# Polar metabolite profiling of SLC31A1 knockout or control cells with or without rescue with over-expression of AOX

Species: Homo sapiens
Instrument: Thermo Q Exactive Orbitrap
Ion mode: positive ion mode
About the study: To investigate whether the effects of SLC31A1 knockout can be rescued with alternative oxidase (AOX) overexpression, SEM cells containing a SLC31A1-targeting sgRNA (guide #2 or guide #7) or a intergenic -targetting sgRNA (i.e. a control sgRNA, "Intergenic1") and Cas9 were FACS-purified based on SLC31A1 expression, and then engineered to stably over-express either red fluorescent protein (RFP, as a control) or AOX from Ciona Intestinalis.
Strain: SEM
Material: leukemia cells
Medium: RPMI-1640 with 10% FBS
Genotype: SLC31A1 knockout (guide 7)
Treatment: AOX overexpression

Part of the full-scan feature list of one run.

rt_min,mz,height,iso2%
6.85,307.113,5.5e4,-
6.88,386.118,4.3e5,-
6.88,297.068,3.6e5,-
6.88,287.087,3.4e5,-
6.88,340.113,3.4e5,-
6.88,361.123,2.7e5,-
6.88,238.082,2.6e5,-
6.88,339.128,2.4e5,-
6.88,289.103,2.3e5,-
6.88,347.107,2.2e5,-
6.88,441.160,1.9e5,-
6.88,199.071,1.8e5,-
6.88,436.142,1.7e5,-
6.88,121.076,1.4e5,-
6.88,357.092,1.4e5,-
6.88,227.066,1.4e5,-
6.88,454.054,1.2e5,-
6.88,228.098,1.1e5,-
6.88,205.082,1.1e5,-
6.88,225.135,1.0e5,-
6.88,268.129,1.0e5,-
6.88,412.144,9.6e4,-
6.88,328.077,8.4e4,-
6.88,441.060,7.7e4,-
6.88,353.117,7.3e4,-
6.88,214.032,7.0e4,-
6.88,246.097,6.5e4,-
6.88,479.186,6.3e4,-
6.88,169.097,6.3e4,-
6.88,256.107,6.2e4,-
6.88,240.087,5.9e4,-
6.88,350.058,5.3e4,-
6.90,72.081,3.3e5,-
6.90,274.080,2.9e5,-
6.90,383.101,2.6e5,-
6.90,377.118,2.6e5,-
6.90,325.063,2.6e5,-
6.90,192.050,2.1e5,-
6.90,187.108,1.9e5,-
6.90,272.076,1.7e5,-
6.90,341.097,1.0e5,-
6.90,205.118,1.0e5,-
6.90,323.087,9.9e4,-
6.90,413.140,9.2e4,-
6.90,335.108,9.1e4,-
6.90,315.070,8.2e4,-
6.90,241.045,8.2e4,-
6.90,176.038,7.9e4,-
6.90,295.139,7.9e4,-
6.90,306.118,7.6e4,-
6.90,96.044,7.5e4,-
6.90,540.092,7.4e4,-
6.90,198.076,7.4e4,-
6.90,268.093,7.2e4,-
6.90,294.118,7.2e4,-
6.90,369.091,6.8e4,-
6.90,243.061,6.4e4,-
6.90,338.098,6.1e4,-
6.90,579.083,5.7e4,-
6.90,521.097,5.7e4,-
6.90,275.104,5.3e4,-
6.90,375.102,5.1e4,-
6.90,298.102,4.4e4,-
6.93,320.077,1.9e5,-
6.93,306.081,1.4e5,-
6.93,172.024,9.7e4,-
6.93,151.087,9.4e4,-
6.93,356.108,9.1e4,-
6.93,413.081,8.1e4,-
6.93,374.118,7.3e4,-
6.93,164.092,6.9e4,-
6.93,310.112,6.5e4,-
6.93,512.160,6.1e4,-
6.93,459.070,5.9e4,-
6.95,239.066,4.3e5,-
6.95,371.053,3.2e5,-
6.95,160.133,2.5e5,-
6.95,433.107,2.2e5,-
6.95,297.119,1.7e5,-
6.95,116.105,1.7e5,-
6.95,182.048,1.5e5,-
6.95,385.086,1.4e5,-
6.95,298.053,1.4e5,-
6.95,116.064,1.2e5,-
6.95,317.097,1.1e5,-
6.95,313.102,1.1e5,-
6.95,241.082,1.0e5,-
6.95,182.092,9.4e4,-
6.95,538.005,9.0e4,-
6.95,347.071,8.7e4,-
6.95,285.107,8.6e4,-
6.95,432.149,7.0e4,-
6.95,288.119,6.4e4,-
6.95,412.097,6.4e4,-
6.95,140.034,6.4e4,-
6.95,393.036,6.2e4,-
6.95,379.086,6.1e4,-
6.95,301.102,5.5e4,-
6.98,116.037,3.8e5,-
6.98,191.103,3.5e5,-
